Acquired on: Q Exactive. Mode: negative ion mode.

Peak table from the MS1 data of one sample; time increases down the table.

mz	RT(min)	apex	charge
251.962	12.17	2.5e5	-
445.009	12.17	1.2e5	-
507.926	12.17	1.2e5	-
252.961	12.17	1.1e5	-
408.048	12.17	7.8e4	-
158.925	12.17	7.6e4	-
392.904	12.17	6.8e4	-
179.020	12.17	5.7e4	-
253.459	12.17	5.2e4	-
319.049	12.17	5.0e4	-
506.930	12.19	2.2e5	-
402.996	12.19	1.7e5	-
336.051	12.20	3.8e5	1
339.055	12.20	3.4e5	-
409.044	12.20	3.3e5	-
390.982	12.20	2.1e5	1
217.036	12.20	1.4e5	-
78.959	12.20	1.3e5	-
494.944	12.20	8.3e4	2
494.446	12.20	7.2e4	-
98.956	12.20	5.3e4	-
390.037	12.22	1.8e5	-
422.040	12.22	5.6e4	-
460.052	12.22	4.7e4	-
194.928	12.22	1.9e5	-
293.052	12.22	1.3e5	-
442.018	12.22	1.1e5	-
272.993	12.22	1.1e5	-
174.938	12.22	4.5e4	-
138.971	12.25	1.3e5	-
392.037	12.25	1.0e5	1
272.042	12.25	8.0e4	-
118.942	12.25	7.7e4	-
274.057	12.25	5.8e4	-
216.910	12.25	5.0e4	-
406.032	12.27	6.5e4	-
463.005	12.27	6.5e4	-
174.041	12.28	2.2e5	-
362.085	12.28	1.2e5	1
111.020	12.28	9.0e4	-
